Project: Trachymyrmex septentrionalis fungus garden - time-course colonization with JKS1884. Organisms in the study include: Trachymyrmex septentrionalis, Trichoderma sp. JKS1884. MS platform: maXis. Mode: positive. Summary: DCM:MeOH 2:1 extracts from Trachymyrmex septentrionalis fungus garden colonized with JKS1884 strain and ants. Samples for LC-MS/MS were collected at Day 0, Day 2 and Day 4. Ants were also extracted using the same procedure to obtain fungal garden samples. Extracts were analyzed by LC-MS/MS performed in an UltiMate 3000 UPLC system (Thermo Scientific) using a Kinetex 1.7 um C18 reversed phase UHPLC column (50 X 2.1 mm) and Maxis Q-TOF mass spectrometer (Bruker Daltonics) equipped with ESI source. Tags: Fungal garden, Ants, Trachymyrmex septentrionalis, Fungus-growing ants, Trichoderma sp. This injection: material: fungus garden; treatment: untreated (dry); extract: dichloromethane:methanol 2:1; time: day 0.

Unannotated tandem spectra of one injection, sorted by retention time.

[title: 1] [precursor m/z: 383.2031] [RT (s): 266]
# Peak m/z,intensity
210.0876,100
295.1128,52
209.0784,30
153.0550,15
151.0768,14
211.0928,12
139.1176,12
147.0458,12
231.0950,12
148.0485,12
202.1108,11
349.1813,11
179.0741,11
201.1657,10
317.1703,10
145.0526,10
251.1737,10
237.1596,9
END

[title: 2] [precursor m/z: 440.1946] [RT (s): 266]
# Peak m/z,intensity
177.0563,100
145.0317,28
178.0576,13
351.0835,12
308.0677,8
422.1570,7
146.0370,6
326.1093,5
325.1088,4
149.1351,3
283.1680,3
149.0639,3
285.1783,3
133.1033,3
309.0741,3
175.0340,3
147.1181,3
191.0356,3
END

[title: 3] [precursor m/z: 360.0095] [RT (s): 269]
# Peak m/z,intensity
225.1137,100
193.1253,86
248.1012,72
343.2300,69
329.2048,59
358.1828,59
241.1262,58
187.0872,56
167.0734,54
96.0965,52
171.1194,52
138.0590,51
327.0685,50
187.1120,48
255.2126,47
222.9401,46
115.0783,46
229.1576,46
END

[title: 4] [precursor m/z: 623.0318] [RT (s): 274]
# Peak m/z,intensity
623.0306,100
540.0050,95
477.9884,36
313.1790,34
558.0154,31
475.9924,22
393.9701,22
455.9868,19
185.0977,14
413.9765,13
415.9711,12
541.0083,12
331.9533,10
351.9597,8
457.9823,7
289.9439,6
314.1820,5
290.9280,4
END

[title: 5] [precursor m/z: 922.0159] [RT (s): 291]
# Peak m/z,intensity
922.0144,100
147.0454,11
325.1172,9
177.0553,9
295.0942,7
189.1633,6
119.0589,6
293.1092,5
116.0747,5
277.2567,5
349.1768,5
481.2357,5
289.0896,5
287.0587,5
301.2289,5
545.3277,4
431.2354,4
292.0885,4
END

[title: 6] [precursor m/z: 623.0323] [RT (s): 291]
# Peak m/z,intensity
540.0052,100
623.0323,90
477.9883,39
558.0161,34
475.9924,23
393.9704,21
455.9858,19
415.9724,15
413.9753,15
331.9534,13
541.0084,11
289.9419,8
351.9586,7
457.9837,6
269.9366,5
290.9265,5
353.9550,5
373.9619,5
END

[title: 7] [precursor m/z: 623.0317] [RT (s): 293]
# Peak m/z,intensity
540.0049,100
623.0319,96
477.9888,40
558.0163,35
475.9927,24
393.9696,21
455.9864,21
415.9718,14
413.9751,14
541.0076,12
331.9527,12
351.9599,9
457.9807,7
289.9430,5
353.9565,5
478.9879,5
373.9618,4
395.9643,4
END

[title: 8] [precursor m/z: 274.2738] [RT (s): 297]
# Peak m/z,intensity
274.2732,100
256.2619,24
145.1050,9
189.1313,7
257.2693,6
107.0918,6
106.0889,5
143.0869,4
202.1043,4
173.0987,3
128.0644,3
123.1235,3
171.1121,3
203.1482,3
217.1192,3
256.2282,3
102.0946,3
145.0135,3
END

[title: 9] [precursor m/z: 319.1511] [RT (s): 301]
# Peak m/z,intensity
212.2371,100
219.0982,20
211.1505,17
255.2137,15
147.1195,14
199.1513,14
243.2062,12
107.0917,12
135.0845,12
133.1039,11
317.2114,11
193.1251,10
253.2003,9
223.1541,9
197.1357,9
201.1238,9
160.1243,8
213.2447,8
END

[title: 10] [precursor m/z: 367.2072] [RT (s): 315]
# Peak m/z,intensity
207.1008,100
221.1169,14
333.2043,11
208.1041,10
195.0999,7
224.1314,6
205.1192,6
170.1213,5
247.0850,5
242.1372,5
206.1267,4
233.1124,3
149.0956,3
292.2267,3
249.1090,3
293.2221,3
317.2032,2
147.1194,2
END

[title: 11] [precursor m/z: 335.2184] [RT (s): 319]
# Peak m/z,intensity
335.2176,100
333.1995,43
175.1462,22
147.1194,20
119.0907,17
157.1043,15
177.1620,15
189.1299,13
227.1819,12
149.1362,12
207.1032,11
145.1056,11
229.1956,10
176.1431,10
253.1915,10
161.1306,9
111.0857,8
201.1642,8
END

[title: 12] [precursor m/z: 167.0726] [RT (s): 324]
# Peak m/z,intensity
123.0478,100
121.0338,37
151.0800,33
95.0553,13
149.0621,9
124.0508,8
96.0564,6
122.0347,4
105.0758,4
111.0489,4
152.0845,4
108.0598,3
115.0599,3
110.0404,3
123.0852,2
107.0549,2
121.0686,2
124.0932,1
END

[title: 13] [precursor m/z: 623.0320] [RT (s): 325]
# Peak m/z,intensity
540.0055,100
623.0327,96
477.9888,43
558.0154,33
475.9931,24
393.9700,21
455.9867,20
413.9763,16
415.9724,15
541.0082,12
331.9546,11
351.9604,11
289.9439,6
457.9821,6
353.9558,6
478.9891,5
373.9633,5
329.9591,5
END

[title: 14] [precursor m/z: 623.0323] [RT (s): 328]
# Peak m/z,intensity
623.0327,100
540.0054,96
477.9883,36
558.0164,35
475.9934,20
393.9702,19
455.9859,15
413.9761,15
415.9725,14
541.0088,13
331.9542,11
351.9600,8
457.9837,8
289.9439,6
290.9284,5
373.9666,5
478.9893,4
353.9539,4
END

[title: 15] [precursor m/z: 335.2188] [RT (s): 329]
# Peak m/z,intensity
335.2171,100
145.1051,10
107.0904,10
267.0930,9
143.0912,8
199.1491,8
155.0906,8
294.2391,8
185.1032,7
333.2039,7
105.0788,7
195.1023,7
133.1061,7
171.1182,7
181.0569,7
121.1024,7
187.0891,7
239.1390,6
END

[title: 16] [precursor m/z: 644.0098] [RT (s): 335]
# Peak m/z,intensity
331.1885,100
335.2195,74
333.2046,52
332.1883,24
315.1949,14
334.2057,12
318.2970,11
336.2397,7
644.0101,7
336.2251,6
330.1533,6
199.1102,5
319.3052,5
289.1484,5
300.2922,5
231.1353,5
335.1736,5
602.0254,5
END

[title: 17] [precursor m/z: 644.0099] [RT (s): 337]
# Peak m/z,intensity
331.1878,100
333.2020,61
332.1897,33
335.2207,23
334.2052,11
275.1613,10
318.2968,8
255.2079,7
644.0138,7
223.0992,6
642.3600,6
181.0860,5
211.1365,5
287.1698,5
336.2296,5
441.2719,5
335.1680,5
277.1763,4
END

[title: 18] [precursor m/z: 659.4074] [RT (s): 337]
# Peak m/z,intensity
331.1865,100
333.2028,56
332.1895,19
351.2135,12
335.2180,11
334.2057,9
220.1075,6
277.2177,3
207.0952,3
315.1965,3
329.1759,3
219.0939,3
239.1219,3
263.1179,3
349.1990,3
251.1264,2
233.1156,2
151.1162,2
END

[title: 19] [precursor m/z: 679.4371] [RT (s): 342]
# Peak m/z,intensity
195.1005,100
351.2116,97
223.0933,47
237.1099,31
349.1981,21
352.2148,18
221.1161,16
196.1056,15
207.0994,13
213.1120,11
179.1044,10
166.0977,7
238.1129,6
159.0975,6
251.1259,6
333.2021,5
208.1063,5
197.1076,5
END

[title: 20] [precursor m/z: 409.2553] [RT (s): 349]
# Peak m/z,intensity
281.1356,100
321.1697,57
169.0496,10
225.1121,10
282.1373,8
135.1244,8
349.1961,6
161.0985,6
187.0744,5
322.1708,5
263.1624,5
145.0516,5
105.0784,5
201.1237,5
99.0522,4
121.1064,4
403.2273,4
139.0378,4
END

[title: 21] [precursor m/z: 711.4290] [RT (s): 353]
# Peak m/z,intensity
367.2086,100
221.1161,49
251.1255,42
195.1019,35
233.1162,27
368.2122,21
279.1212,17
166.0993,15
207.0997,14
191.1057,13
222.1219,12
107.0157,12
250.1177,7
252.1281,5
249.1110,5
163.1102,4
194.1288,4
151.0786,4
END

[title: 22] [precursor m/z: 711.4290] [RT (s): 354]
# Peak m/z,intensity
367.2082,100
221.1156,43
251.1252,30
368.2107,21
233.1140,21
166.0992,19
279.1207,18
107.0159,16
191.1048,13
207.0986,12
194.1283,9
222.1245,8
250.1164,7
249.1138,7
195.1047,6
369.2080,4
209.1152,3
165.0902,3
END

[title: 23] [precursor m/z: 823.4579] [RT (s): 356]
# Peak m/z,intensity
257.1131,100
370.1948,96
455.2504,62
369.2144,27
371.1974,21
342.2002,20
284.1646,14
333.2022,12
258.1155,11
456.2476,10
355.2000,7
270.1432,7
128.0754,6
256.1360,5
205.0889,4
367.2058,4
149.1009,4
356.1947,4
END

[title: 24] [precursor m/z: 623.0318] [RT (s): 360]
# Peak m/z,intensity
540.0053,100
623.0319,99
477.9886,35
558.0163,32
455.9875,21
475.9927,21
393.9694,20
413.9762,15
415.9711,12
541.0078,11
331.9547,11
351.9584,8
289.9434,7
457.9839,7
478.9875,5
311.9481,5
559.0173,4
290.9269,4
END

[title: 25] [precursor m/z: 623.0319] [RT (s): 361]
# Peak m/z,intensity
623.0309,100
540.0049,96
477.9886,38
558.0167,36
393.9690,23
475.9909,22
455.9864,17
541.0083,13
413.9759,13
415.9712,12
331.9528,11
351.9589,9
457.9815,7
289.9428,5
324.2277,5
291.9390,5
333.9491,4
373.9632,4
END

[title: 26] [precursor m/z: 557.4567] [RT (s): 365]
# Peak m/z,intensity
557.4531,100
175.1497,19
119.0890,16
133.1017,15
539.4382,14
161.1344,13
201.1621,13
521.4291,12
173.1358,12
199.1470,11
189.1614,11
231.2088,11
317.2442,10
95.0912,10
147.1176,10
279.2271,9
105.0736,9
191.1780,9
END

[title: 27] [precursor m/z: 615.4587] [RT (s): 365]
# Peak m/z,intensity
319.2230,100
320.2255,18
301.2124,15
302.2199,3
321.2350,3
247.1316,1
123.0823,1
319.1621,1
151.1184,1
335.1741,1
317.2034,1
267.1653,1
END

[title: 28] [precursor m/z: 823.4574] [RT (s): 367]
# Peak m/z,intensity
257.1126,100
370.1962,78
455.2468,44
371.1999,37
206.1291,33
258.1158,21
284.1643,20
511.2618,19
456.2682,17
369.2087,17
342.1999,15
509.3120,15
513.3177,14
483.3062,14
335.2089,12
339.2896,12
207.1310,11
247.1298,10
END

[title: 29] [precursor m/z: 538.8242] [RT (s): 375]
# Peak m/z,intensity
538.8234,100
529.8182,25
530.3188,15
520.8126,8
530.8175,5
338.6880,5
521.3108,3
381.2166,3
352.1997,3
289.1526,3
438.2382,3
312.6748,2
466.2637,2
355.1996,2
361.2017,2
360.1868,2
381.7133,2
395.7265,2
END

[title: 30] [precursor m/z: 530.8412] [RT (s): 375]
# Peak m/z,intensity
212.1648,100
269.1862,91
368.2529,47
184.1707,38
118.1269,32
340.2555,18
270.1902,14
213.1688,13
453.3060,12
231.2065,9
369.2562,8
129.1058,8
356.1945,7
299.1683,6
463.2586,5
469.2736,5
441.2840,5
143.1195,4
END
